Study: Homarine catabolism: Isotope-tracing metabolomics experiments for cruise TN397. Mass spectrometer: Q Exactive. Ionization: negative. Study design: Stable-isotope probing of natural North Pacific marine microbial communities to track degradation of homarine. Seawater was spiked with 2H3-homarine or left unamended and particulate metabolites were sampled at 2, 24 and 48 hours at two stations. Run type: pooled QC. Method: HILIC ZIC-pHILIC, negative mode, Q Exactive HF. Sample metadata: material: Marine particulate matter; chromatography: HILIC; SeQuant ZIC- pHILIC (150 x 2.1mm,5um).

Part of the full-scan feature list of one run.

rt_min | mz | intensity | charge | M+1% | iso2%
0.15 | 124.087 | 4.5e5 | - | - | -
0.16 | 107.049 | 4.2e4 | - | - | -
0.18 | 114.935 | 6.3e4 | - | - | -
0.19 | 61.027 | 1.0e5 | - | - | -
0.19 | 239.140 | 6.3e4 | - | - | -
0.19 | 110.071 | 5.8e4 | - | - | -
0.19 | 134.055 | 5.6e4 | - | - | -
0.19 | 93.000 | 5.4e4 | - | - | -
0.19 | 157.012 | 4.7e4 | - | - | -
0.21 | 158.035 | 6.1e4 | - | - | -
0.21 | 134.059 | 5.4e4 | - | - | -
0.23 | 61.004 | 9.0e4 | - | - | -
0.24 | 68.024 | 5.4e4 | - | - | -
0.26 | 95.975 | 5.8e4 | - | - | -
0.26 | 211.074 | 4.6e4 | - | - | -
0.27 | 238.128 | 4.3e4 | - | - | -
0.29 | 91.039 | 4.6e4 | - | - | -
0.30 | 122.035 | 3.5e5 | - | - | -
0.30 | 83.043 | 5.6e4 | - | - | -
0.30 | 179.057 | 4.3e4 | - | - | -
0.32 | 61.037 | 6.2e4 | - | - | -
0.33 | 213.089 | 7.9e4 | - | - | -
0.33 | 131.044 | 5.9e4 | - | - | -
0.33 | 293.177 | 5.5e4 | - | - | -
0.33 | 230.105 | 5.0e4 | - | - | -
0.35 | 117.020 | 4.7e4 | - | - | -
0.37 | 118.941 | 4.9e4 | - | - | -
0.37 | 111.008 | 4.1e4 | - | - | -
0.38 | 61.001 | 4.3e5 | - | - | -
0.38 | 221.155 | 4.4e4 | - | - | -
0.40 | 61.027 | 7.4e4 | - | - | -
0.45 | 214.081 | 1.0e5 | - | - | -
0.45 | 165.041 | 4.1e4 | - | - | -
0.46 | 114.935 | 5.5e4 | - | - | -
0.48 | 96.019 | 6.1e4 | - | - | -
0.48 | 116.034 | 4.4e4 | - | - | -
0.49 | 122.035 | 3.5e5 | - | - | -
0.49 | 213.074 | 9.3e4 | - | - | -
0.49 | 146.055 | 7.9e4 | - | - | -
0.49 | 178.073 | 7.4e4 | - | - | -
0.49 | 121.059 | 6.6e4 | - | - | -
0.49 | 237.089 | 5.8e4 | - | - | -
0.49 | 200.058 | 5.2e4 | - | - | -
0.49 | 246.057 | 4.5e4 | - | - | -
0.51 | 112.014 | 5.8e4 | - | - | -
0.51 | 91.039 | 4.0e4 | - | - | -
0.52 | 336.328 | 6.6e4 | - | - | -
0.52 | 176.082 | 5.8e4 | - | - | -
0.52 | 139.062 | 5.4e4 | - | - | -
0.54 | 61.018 | 3.5e5 | - | - | -
0.54 | 134.046 | 4.2e4 | - | - | -
0.56 | 164.057 | 4.5e4 | - | - | -
0.57 | 170.996 | 4.9e4 | - | - | -
0.59 | 61.002 | 2.7e5 | - | - | -
0.59 | 114.935 | 8.4e4 | - | - | -
0.59 | 96.044 | 5.4e4 | - | - | -
0.59 | 119.044 | 4.6e4 | - | - | -
0.59 | 180.077 | 4.0e4 | - | - | -
0.60 | 122.035 | 4.4e5 | - | - | -
0.60 | 169.051 | 6.8e4 | - | - | -
0.60 | 143.036 | 5.9e4 | - | - | -
0.60 | 218.105 | 5.7e4 | - | - | -
0.60 | 134.054 | 4.5e4 | - | - | -
0.60 | 131.043 | 4.0e4 | - | - | -
0.62 | 224.094 | 4.1e4 | - | - | -
0.65 | 213.089 | 8.5e4 | - | - | -
0.66 | 108.019 | 2.6e5 | - | - | -
0.66 | 119.061 | 1.6e5 | - | - | -
0.66 | 165.078 | 1.4e5 | - | - | -
0.66 | 184.062 | 1.2e5 | - | - | -
0.66 | 200.094 | 1.1e5 | - | - | -
0.66 | 210.078 | 1.0e5 | - | - | -
0.66 | 204.089 | 7.5e4 | - | - | -
0.66 | 200.058 | 5.8e4 | - | - | -
0.66 | 146.046 | 5.5e4 | - | - | -
0.66 | 178.062 | 5.2e4 | - | - | -
0.66 | 211.074 | 5.1e4 | - | - | -
0.66 | 126.066 | 4.5e4 | - | - | -
0.66 | 149.054 | 4.4e4 | - | - | -
0.68 | 162.078 | 2.1e5 | - | - | -
0.68 | 191.093 | 9.1e4 | - | - | -
0.68 | 94.004 | 7.3e4 | - | - | -
0.68 | 191.057 | 5.9e4 | - | - | -
0.68 | 68.024 | 5.7e4 | - | - | -
0.68 | 93.019 | 5.6e4 | - | - | -
0.68 | 137.071 | 5.6e4 | - | - | -
0.68 | 151.051 | 5.2e4 | - | - | -
0.70 | 61.007 | 5.2e4 | - | - | -
0.70 | 113.023 | 4.4e4 | - | - | -
0.73 | 117.091 | 1.1e5 | - | - | -
0.73 | 61.027 | 8.4e4 | - | - | -
0.73 | 199.170 | 6.7e4 | - | - | -
0.76 | 95.975 | 5.6e4 | - | - | -
0.76 | 124.087 | 4.5e4 | - | - | -
0.79 | 154.061 | 4.9e4 | - | - | -
0.80 | 176.082 | 7.3e4 | - | - | -
0.80 | 114.935 | 5.5e4 | - | - | -
0.80 | 134.055 | 5.1e4 | - | - | -
0.83 | 157.012 | 5.3e4 | - | - | -
0.83 | 112.985 | 4.6e4 | - | - | -
0.85 | 170.996 | 6.7e4 | - | - | -
0.85 | 115.003 | 4.2e4 | - | - | -
0.88 | 117.020 | 9.7e4 | - | - | -
0.88 | 119.035 | 7.9e4 | - | - | -
0.88 | 201.089 | 6.3e4 | - | - | -
0.88 | 83.043 | 6.0e4 | - | - | -
0.88 | 123.030 | 5.1e4 | - | - | -
0.90 | 214.082 | 9.4e4 | - | - | -
0.90 | 61.027 | 8.7e4 | - | - | -
0.90 | 238.128 | 7.3e4 | - | - | -
0.90 | 116.934 | 5.3e4 | - | - | -
0.91 | 61.037 | 6.3e4 | - | - | -
0.91 | 126.030 | 4.9e4 | - | - | -
0.93 | 158.047 | 1.1e5 | - | - | -
0.93 | 61.036 | 8.7e4 | - | - | -
0.93 | 189.089 | 5.6e4 | - | - | -
0.95 | 213.089 | 1.2e5 | - | - | -
0.95 | 199.074 | 8.2e4 | - | - | -
0.95 | 239.106 | 7.5e4 | - | - | -
0.95 | 187.073 | 6.2e4 | - | - | -
0.95 | 147.056 | 5.6e4 | - | - | -
0.95 | 103.029 | 5.4e4 | - | - | -
0.95 | 237.089 | 4.9e4 | - | - | -
0.95 | 193.073 | 4.8e4 | - | - | -
0.95 | 172.071 | 4.3e4 | - | - | -
0.95 | 176.094 | 4.0e4 | - | - | -
0.98 | 169.051 | 6.5e4 | - | - | -
0.98 | 239.113 | 4.7e4 | - | - | -
0.98 | 243.100 | 4.5e4 | - | - | -
0.98 | 98.955 | 4.3e4 | - | - | -
0.99 | 473.283 | 4.8e4 | - | - | -
0.99 | 152.082 | 4.0e4 | - | - | -
1.01 | 61.043 | 5.0e4 | - | - | -
1.01 | 137.071 | 4.0e4 | - | - | -
1.02 | 125.071 | 4.8e4 | - | - | -
1.07 | 61.027 | 9.5e4 | - | - | -
1.09 | 135.970 | 7.6e4 | - | - | -
1.10 | 155.036 | 9.1e4 | - | - | -
1.10 | 134.059 | 6.2e4 | - | - | -
1.10 | 66.017 | 5.5e4 | - | - | -
1.10 | 215.105 | 5.2e4 | - | - | -
1.10 | 93.020 | 4.6e4 | - | - | -
1.12 | 117.020 | 1.1e5 | - | - | -
1.12 | 151.051 | 5.0e4 | - | - | -
1.12 | 137.054 | 4.3e4 | - | - | -
1.13 | 61.002 | 3.2e5 | - | - | -
1.13 | 76.987 | 3.1e5 | - | - | -
1.16 | 214.080 | 1.0e5 | - | - | -
1.16 | 61.005 | 6.3e4 | - | - | -
1.18 | 147.030 | 6.6e4 | - | - | -
1.18 | 61.004 | 6.6e4 | - | - | -
1.18 | 113.023 | 4.1e4 | - | - | -
1.19 | 131.044 | 6.2e4 | - | - | -
1.19 | 154.062 | 5.4e4 | - | - | -
1.19 | 243.100 | 4.3e4 | - | - | -
1.21 | 99.055 | 5.1e4 | - | - | -
1.21 | 143.036 | 5.0e4 | - | - | -
1.22 | 134.046 | 5.6e4 | - | - | -
1.22 | 473.283 | 4.2e4 | - | - | -
1.24 | 265.148 | 8.7e4 | - | - | -
1.24 | 114.935 | 8.5e4 | - | - | -
1.24 | 401.028 | 7.5e4 | - | - | -
1.24 | 107.049 | 4.9e4 | - | - | -
1.25 | 61.036 | 1.2e5 | - | - | -
1.25 | 443.089 | 6.9e4 | - | - | -
1.25 | 165.041 | 4.2e4 | - | - | -
1.27 | 144.056 | 2.6e5 | - | - | -
1.27 | 273.186 | 2.0e5 | - | - | -
1.27 | 214.080 | 9.5e4 | - | - | -
1.27 | 365.061 | 8.7e4 | - | - | -
1.27 | 223.074 | 5.1e4 | - | - | -
1.27 | 119.048 | 4.0e4 | - | - | -
1.28 | 351.045 | 2.2e5 | - | - | -
1.28 | 379.077 | 7.2e4 | - | - | -
1.28 | 337.016 | 5.8e4 | - | - | -
1.28 | 429.073 | 5.5e4 | - | - | -
1.28 | 110.071 | 5.2e4 | - | - | -
1.28 | 93.000 | 4.3e4 | - | - | -
1.32 | 301.048 | 2.6e5 | - | - | -
1.32 | 287.033 | 1.1e5 | - | - | -
1.32 | 249.186 | 8.1e4 | - | - | -
1.33 | 289.182 | 2.6e5 | - | - | -
1.33 | 225.186 | 2.3e5 | - | - | -
1.33 | 317.213 | 2.0e5 | - | - | -
1.33 | 315.064 | 1.7e5 | - | - | -
1.33 | 309.171 | 1.4e5 | - | - | -
1.33 | 251.202 | 1.3e5 | - | - | -
1.33 | 61.027 | 1.3e5 | - | - | -
1.33 | 239.129 | 8.9e4 | - | - | -
1.33 | 277.145 | 6.5e4 | - | - | -
1.33 | 239.068 | 6.0e4 | - | - | -
1.35 | 227.202 | 2.5e5 | 1 | 17 | -
1.35 | 359.223 | 1.4e5 | - | - | -
1.35 | 221.155 | 1.3e5 | - | - | -
1.35 | 223.170 | 9.8e4 | - | - | -
1.35 | 313.182 | 9.8e4 | - | - | -
1.35 | 275.202 | 9.7e4 | - | - | -
1.35 | 318.216 | 7.4e4 | - | - | -
1.35 | 353.010 | 7.1e4 | - | - | -
1.35 | 100.003 | 7.1e4 | - | - | -
